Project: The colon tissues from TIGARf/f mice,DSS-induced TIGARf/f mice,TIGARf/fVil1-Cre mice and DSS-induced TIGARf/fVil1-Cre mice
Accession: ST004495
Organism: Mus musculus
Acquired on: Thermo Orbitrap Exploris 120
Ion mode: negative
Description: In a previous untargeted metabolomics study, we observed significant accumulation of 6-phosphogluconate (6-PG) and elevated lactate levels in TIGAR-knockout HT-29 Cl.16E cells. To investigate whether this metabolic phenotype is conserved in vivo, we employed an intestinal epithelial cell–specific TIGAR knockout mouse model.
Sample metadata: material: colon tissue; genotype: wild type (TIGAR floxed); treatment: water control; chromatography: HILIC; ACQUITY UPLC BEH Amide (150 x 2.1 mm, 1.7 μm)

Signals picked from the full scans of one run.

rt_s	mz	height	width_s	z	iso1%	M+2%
347	831.000	1.6e5	2	-	-	-
347	815.027	1.6e5	2	-	-	-
348	564.997	3.4e5	3	-	-	-
348	460.143	1.9e5	3	-	-	-
348	727.968	1.8e5	3	-	-	-
348	515.977	1.6e5	2	-	-	-
348	500.004	1.6e5	2	-	-	-
348	487.142	1.5e5	3	1	27	-
348	596.945	1.3e5	3	-	-	-
348	112.923	1.2e5	20	-	-	-
348	353.006	1.2e5	3	-	-	-
348	398.123	2.0e5	5	-	-	-
348	435.010	1.5e5	1	-	-	-
348	217.083	1.3e5	2	-	-	-
348	532.987	1.3e5	1	-	-	-
348	231.024	1.3e5	1	-	-	-
348	450.984	1.3e5	1	-	-	-
348	114.056	7.8e5	3	1	6	-
348	112.986	7.6e5	15	-	-	-
348	167.878	2.7e5	24	-	-	-
348	224.959	2.4e5	2	-	-	-
348	188.020	1.4e5	12	-	-	-
348	288.014	1.4e5	2	-	-	-
348	429.136	1.2e5	2	-	-	-
348	169.878	2.3e5	24	-	-	-
348	370.016	2.0e5	2	-	-	-
348	452.019	1.3e5	2	-	-	-
349	325.089	2.6e5	5	-	-	-
349	221.031	2.3e5	3	-	-	-
349	470.323	1.6e5	5	1	23	-
349	139.026	9.4e5	2	1	5	-
349	96.020	2.5e5	3	-	-	-
349	116.972	1.4e5	2	-	-	-
350	143.991	5.9e5	2	-	-	-
350	162.940	1.6e5	12	-	-	-
350	213.013	5.1e5	2	1	6	-
350	210.038	2.3e5	2	-	-	-
351	143.991	6.7e5	1	-	-	-
351	119.947	1.8e5	10	-	-	-
352	93.021	2.0e5	4	-	-	-
354	237.091	3.4e5	2	1	8	-
354	143.991	7.6e5	4	-	-	-
355	119.017	3.2e5	2	-	-	-
356	116.929	1.7e5	9	-	-	-
356	172.958	2.3e5	14	-	-	-
357	116.972	2.3e5	6	-	-	-
357	93.021	2.0e5	5	-	-	-
357	360.071	1.2e5	2	-	-	-
358	120.032	3.7e5	10	-	-	-
358	141.011	1.2e5	6	-	-	-
358	181.029	1.3e5	2	-	-	-
358	118.993	1.2e5	5	-	-	-
360	154.947	2.2e5	14	-	-	-
360	127.002	2.5e5	2	-	-	-
360	119.947	1.8e5	3	-	-	-
360	72.993	1.2e5	15	-	-	-
360	139.051	4.3e5	2	1	7	-
360	232.925	1.5e5	14	-	-	-
362	498.355	6.2e5	1	1	29	-
362	470.324	3.3e5	1	1	28	-
362	442.291	1.7e5	1	-	-	-
362	129.019	1.7e5	2	-	-	-
362	672.971	1.6e5	10	-	-	-
362	119.017	1.0e6	5	-	-	-
362	87.009	7.5e5	3	-	-	-
362	89.024	5.5e5	9	-	-	-
362	754.974	1.4e5	4	-	-	-
362	495.380	1.4e5	1	-	-	-
362	918.979	1.3e5	1	-	-	-
362	242.103	1.2e5	1	-	-	-
362	191.067	1.3e5	1	-	-	-
363	731.012	9.8e5	5	1	29	-
363	485.003	8.9e5	5	-	-	-
363	463.012	6.4e5	5	-	-	-
363	813.015	5.9e5	5	-	-	-
363	492.990	4.9e5	5	-	-	-
363	381.009	4.0e5	7	-	-	-
363	362.981	3.8e5	5	-	-	-
363	879.545	2.5e5	3	-	-	-
363	99.008	2.4e5	2	-	-	-
363	263.012	2.3e5	4	-	-	-
363	209.004	8.2e5	3	-	-	-
363	472.004	6.5e5	6	-	-	-
363	783.026	5.1e5	3	-	-	-
363	410.987	3.7e5	6	-	-	-
363	444.984	3.1e5	5	-	-	-
363	690.993	2.6e5	5	-	-	-
363	809.023	1.6e5	2	-	-	-
363	920.047	9.1e5	2	-	-	-
363	574.993	7.4e5	5	-	-	-
363	891.024	7.0e5	2	-	-	-
363	88.561	6.4e5	2	-	-	-
363	509.022	6.3e5	5	-	-	-
363	973.028	5.9e5	3	-	-	-
363	961.548	5.4e5	3	-	-	-
363	1014.029	4.7e5	3	-	-	-
363	70.449	4.0e5	3	-	-	-
363	280.979	3.9e5	6	-	-	-
363	709.021	3.7e5	4	-	-	-
363	97.672	3.6e5	2	-	-	-
363	608.990	3.4e5	4	-	-	-
363	658.000	3.2e5	3	-	-	-
363	932.529	2.8e5	3	-	-	-
363	96.757	2.5e5	3	-	-	-
363	82.004	2.4e5	3	-	-	-
363	447.034	2.1e5	4	-	-	-
364	1002.050	1.0e6	3	2	72	-
364	1043.553	8.0e5	2	2	104	-
364	345.015	6.2e5	5	-	-	-
364	932.027	5.5e5	3	-	-	-
364	949.021	5.2e5	2	-	-	-
364	920.548	3.5e5	3	-	-	-
364	895.018	3.5e5	5	-	-	-
364	1031.025	3.1e5	3	-	-	-
364	79.561	3.1e5	3	-	-	-
364	990.023	3.0e5	2	-	-	-
364	470.010	2.7e5	2	-	-	-
364	552.007	2.7e5	3	-	-	-
364	127.997	2.6e5	4	-	-	-
364	865.027	2.6e5	3	-	-	-
364	470.054	2.5e5	3	-	-	-
364	106.784	2.1e5	3	-	-	-
364	194.989	1.7e5	3	-	-	-
364	701.022	9.2e5	4	1	27	-
364	173.057	5.3e5	2	-	-	-
364	850.024	3.3e5	3	-	-	-
364	288.008	3.2e5	3	-	-	-
364	867.017	3.1e5	2	-	-	-
364	99.006	2.6e5	6	-	-	-
364	552.063	2.5e5	2	-	-	-
364	242.043	1.0e6	2	-	-	-
364	196.994	4.7e5	2	-	-	-
364	538.020	3.5e5	3	-	-	-
364	320.997	3.5e5	6	-	-	-
364	93.021	3.0e5	11	-	-	-
364	977.021	2.7e5	5	-	-	-
364	370.010	2.3e5	2	-	-	-
364	76.256	2.2e5	3	-	-	-
364	545.015	4.3e5	5	-	-	-
364	526.988	3.3e5	5	-	-	-
364	891.526	3.2e5	3	-	-	-
364	201.071	3.0e5	3	-	-	-
364	908.020	2.7e5	3	-	-	-
364	591.024	2.7e5	5	-	-	-
364	986.010	2.7e5	4	-	-	-
364	651.008	1.8e5	2	-	-	-
364	203.074	1.7e5	2	-	-	-
365	627.018	5.5e5	4	-	-	-
365	568.010	2.3e5	5	-	-	-
365	299.006	6.2e5	11	-	-	-
365	427.019	5.2e5	5	-	-	-
365	120.032	5.1e5	10	-	-	-
365	1008.968	2.4e5	1	-	-	-
365	862.004	2.1e5	2	-	-	-
365	198.976	1.4e5	2	-	-	-
365	116.972	4.8e5	10	-	-	-
365	636.010	4.4e5	6	-	-	-
366	390.000	8.3e5	6	-	-	-
366	403.000	7.0e5	6	-	-	-
366	718.012	3.7e5	5	-	-	-
366	1000.981	1.8e5	2	-	-	-
366	481.983	1.6e5	1	-	-	-
366	96.020	1.4e5	78	-	-	-
366	495.380	1.8e5	3	-	-	-
366	473.006	1.1e5	2	-	-	-
366	307.998	7.0e5	6	-	-	-
366	554.007	6.3e5	6	-	-	-
366	303.034	1.4e5	2	-	-	-
366	225.994	8.3e5	6	-	-	-
366	194.989	1.3e5	2	-	-	-
367	235.974	5.4e5	7	-	-	-
367	234.976	2.4e5	21	-	-	-
367	249.150	1.6e5	4	1	19	-
367	222.030	1.5e5	3	-	-	-
367	590.967	1.2e5	13	-	-	-
367	94.981	1.2e5	30	-	-	-
367	182.057	2.4e5	2	-	-	-
367	83.025	2.2e5	28	-	-	-
367	754.974	1.4e5	5	-	-	-
368	498.355	6.1e5	4	1	30	-
368	470.323	3.7e5	4	1	25	-
368	442.292	1.9e5	3	1	28	-
368	672.971	1.7e5	9	-	-	-
368	111.020	1.4e5	9	-	-	-
368	398.123	1.3e5	3	-	-	-
368	150.042	2.3e5	5	-	-	-
369	119.947	1.7e5	3	-	-	-
370	409.311	9.0e5	11	1	29	5
370	120.032	3.6e5	5	1	4	-
370	187.098	1.5e5	2	-	-	-
371	116.929	1.5e5	4	-	-	-
371	524.358	3.4e5	2	2	60	-
372	143.991	7.1e5	3	-	-	-
372	102.056	5.5e5	2	-	-	-
372	119.017	3.3e5	1	-	-	-
372	184.059	1.8e5	2	1	8	-
372	119.947	1.6e5	3	-	-	-
373	158.939	2.2e5	23	-	-	-
374	89.024	3.8e5	5	-	-	-
374	411.273	1.6e5	2	2	47	-
375	232.925	1.7e5	18	-	-	-
375	118.993	1.2e5	11	-	-	-
376	127.002	1.6e5	2	-	-	-
377	116.929	3.0e5	6	-	-	-
377	120.032	3.3e5	4	-	-	-
377	93.021	2.0e5	14	-	-	-
378	89.024	3.8e5	5	-	-	-
379	119.017	2.6e5	1	-	-	-
379	116.972	2.1e5	2	-	-	-
379	241.083	1.9e5	5	-	-	-
379	120.032	3.4e5	1	-	-	-
380	597.387	8.4e5	2	1	31	7
380	116.929	3.2e5	5	-	-	-
381	241.012	2.2e5	3	1	12	-
382	143.991	5.3e5	3	-	-	-
382	119.947	2.1e5	8	-	-	-
382	695.507	1.4e5	3	1	45	8
383	120.032	3.3e5	4	-	-	-
383	116.929	3.3e5	8	-	-	-
383	194.906	1.6e5	8	-	-	-
383	170.043	5.0e5	2	1	6	-
384	246.030	1.2e5	2	-	-	-
385	188.021	2.5e5	4	-	-	-
385	425.123	1.5e5	5	1	24	-
385	146.082	4.3e5	2	1	9	-
385	605.190	2.5e5	3	-	-	-
385	220.119	2.0e5	2	-	-	-
385	173.018	6.0e5	3	-	-	-
385	469.339	5.1e5	2	1	28	-
385	85.029	3.2e5	1	-	-	-
385	291.168	2.5e5	2	1	11	-
385	93.021	2.4e5	27	-	-	-
385	118.993	1.5e5	5	-	-	-
385	71.014	1.1e5	3	-	-	-
385	89.024	7.1e5	3	-	-	-
385	261.132	3.9e5	2	1	11	-
385	120.032	3.7e5	4	1	6	-
385	392.201	3.2e5	1	1	12	-
385	545.253	3.1e5	2	1	24	-
385	306.131	2.7e5	2	-	-	-
385	163.025	2.7e5	2	-	-	-
385	75.009	2.5e5	3	-	-	-
385	523.270	2.4e5	1	1	19	-
385	197.029	2.4e5	3	-	-	-
385	654.340	2.3e5	1	1	26	-
385	698.304	2.2e5	2	1	29	-
385	90.045	1.6e5	2	-	-	-
385	131.035	1.1e5	3	-	-	-
385	430.146	1.1e5	2	1	29	-
386	299.088	7.1e5	3	1	9	7
386	213.017	6.1e5	3	-	-	-
386	241.092	5.9e5	3	1	9	-
386	452.139	3.9e5	3	1	13	-
386	101.024	3.0e5	3	-	-	-
386	676.322	2.9e5	2	1	29	-
386	288.052	2.7e5	3	1	11	-
386	265.103	2.5e5	2	-	-	-
386	567.235	2.1e5	2	1	23	-
386	72.993	2.1e5	3	-	-	-
386	785.409	1.9e5	1	1	39	-
386	414.183	1.6e5	2	-	-	-
386	807.392	1.5e5	2	1	30	-
386	105.019	1.4e5	3	-	-	-
386	583.203	1.3e5	2	1	15	-
386	103.004	1.3e5	3	-	-	-
386	209.155	1.3e5	5	1	14	-
386	470.323	1.2e5	5	-	-	-
386	359.099	1.2e5	3	-	-	-
386	128.035	1.2e5	3	-	-	-
386	112.052	6.0e5	3	1	5	-
386	119.017	3.0e5	8	-	-	-
386	758.241	1.2e5	3	1	33	-
386	231.028	1.2e5	3	-	-	-
386	290.088	7.5e5	2	1	14	-
386	85.030	7.5e5	1	1	5	-
386	129.019	4.8e5	2	1	6	-
386	589.217	4.7e5	3	1	20	-
386	201.125	4.3e5	2	1	10	-
387	154.947	3.3e5	49	-	-	-
387	365.116	2.0e5	4	-	-	-
387	398.123	1.9e5	5	-	-	-
387	742.268	1.7e5	3	1	34	-
387	518.168	1.6e5	2	1	23	-
387	368.091	1.6e5	3	1	17	-
387	73.030	1.4e5	17	-	-	-
387	286.102	1.4e5	2	-	-	-
387	498.355	1.8e5	5	-	-	-
387	447.120	1.5e5	2	-	-	-
387	89.044	2.1e5	1	-	-	-
387	119.017	3.0e5	14	-	-	-
387	376.071	1.3e5	2	-	-	-
388	315.081	1.2e5	3	-	-	-
388	118.993	1.2e5	2	-	-	-
389	120.032	3.0e5	1	-	-	-
390	143.991	4.7e5	3	-	-	-
390	120.032	3.3e5	1	-	-	-
390	223.020	2.8e5	24	-	-	-
390	116.973	1.8e5	5	-	-	-
390	305.023	3.6e5	23	-	-	-
390	387.026	2.2e5	22	-	-	-
391	120.032	3.5e5	4	-	-	-
391	371.218	1.8e5	2	1	18	-
392	143.991	5.1e5	11	-	-	-
392	118.993	1.2e5	2	-	-	-
393	74.025	1.7e5	1	-	-	-
394	74.025	2.2e5	2	-	-	-
394	116.047	1.2e5	2	-	-	-
394	198.050	1.2e5	2	-	-	-
395	116.972	1.5e5	2	-	-	-
395	118.051	1.2e5	2	-	-	-
396	112.052	1.7e5	9	-	-	-
397	299.006	2.0e5	24	-	-	-
397	83.025	1.5e5	2	-	-	-
398	118.993	1.2e5	8	-	-	-
398	116.929	2.8e5	4	-	-	-
399	174.041	4.3e5	2	1	8	-
399	218.006	1.8e5	317	-	-	-
400	116.973	1.7e5	7	-	-	-
401	112.052	1.5e5	2	-	-	-
402	162.940	1.3e5	22	-	-	-
402	74.025	8.1e5	7	1	3	-
402	119.947	2.3e5	11	-	-	-
402	156.028	1.8e5	6	-	-	-
402	118.993	1.3e5	4	-	-	-
403	120.032	3.3e5	10	-	-	-
403	102.056	1.5e5	2	-	-	-
404	194.906	1.8e5	23	-	-	-
404	119.017	2.8e5	7	-	-	-
404	116.929	3.0e5	5	-	-	-
405	143.991	4.7e5	4	-	-	-
406	112.052	1.4e5	3	-	-	-
406	161.046	1.5e5	4	-	-	-
407	143.991	4.7e5	5	-	-	-
407	116.973	1.7e5	5	-	-	-
408	165.019	6.0e5	3	1	9	-
408	121.030	3.5e5	3	1	9	3
408	119.017	2.9e5	2	-	-	-
409	134.895	1.7e5	23	-	-	-
409	210.054	6.3e5	4	-	-	-
409	228.064	9.7e5	4	1	6	-
409	120.032	3.3e5	1	-	-	-
409	546.253	1.8e5	2	1	28	-
410	73.030	1.3e5	12	-	-	-
410	354.130	1.5e5	6	1	19	-
410	119.017	3.4e5	4	-	-	-
410	84.045	1.6e5	3	-	-	-
411	498.355	1.5e5	5	1	33	-
411	480.123	2.4e5	4	-	-	-
411	118.993	1.6e5	15	-	-	-
411	253.010	1.5e5	4	-	-	-
411	85.004	8.3e5	2	-	-	-
411	292.072	3.0e5	3	-	-	-
411	118.051	2.9e5	3	-	-	-
411	203.029	1.4e5	3	-	-	-
411	753.199	1.4e5	3	-	-	-
411	655.223	8.8e5	2	1	24	-
411	112.986	6.1e5	241	-	-	-
411	171.006	4.1e5	3	-	-	-
411	912.325	4.1e5	2	1	27	-
411	74.025	3.0e5	5	-	-	-
411	833.297	2.3e5	2	1	28	-
411	88.040	2.0e5	3	-	-	-
411	78.959	1.8e5	3	-	-	-
411	428.109	1.7e5	2	-	-	-
411	414.093	1.6e5	3	-	-	-
411	243.077	1.5e5	2	-	-	-
411	78.958	1.5e5	2	-	-	-
411	72.993	1.5e5	3	-	-	-
411	203.104	1.5e5	3	-	-	-
411	163.025	1.3e5	3	-	-	-
411	549.175	1.2e5	2	-	-	-
412	302.101	7.0e5	5	1	11	-
412	120.032	4.0e5	3	-	-	-
412	257.043	3.3e5	2	-	-	-
412	156.991	3.1e5	35	-	-	-
412	152.996	2.8e5	3	-	-	-
412	168.043	2.7e5	2	-	-	-
412	671.197	2.1e5	2	1	24	-
412	832.297	1.5e5	2	-	-	-
412	402.164	9.4e5	2	1	16	-
412	89.024	4.7e5	6	-	-	-
412	173.093	2.9e5	2	-	-	-
412	737.226	2.8e5	3	1	27	-
412	103.004	2.1e5	3	-	-	-
412	576.194	1.8e5	2	1	19	-
412	167.044	1.7e5	3	-	-	-
412	659.267	1.4e5	2	1	25	-
412	258.071	1.3e5	2	-	-	-
412	294.069	1.2e5	3	-	-	-
412	145.098	9.4e5	1	1	6	-
412	313.113	8.2e5	2	1	12	-
412	355.159	5.3e5	1	-	-	-
412	128.035	3.7e5	3	-	-	-
412	214.049	2.8e5	2	-	-	-
412	109.041	2.1e5	2	-	-	-
412	169.878	2.0e5	118	-	-	-
412	444.211	2.0e5	2	-	-	-
413	202.079	7.5e5	3	1	10	26
413	119.017	3.3e5	2	-	-	-
413	167.878	2.4e5	140	-	-	-
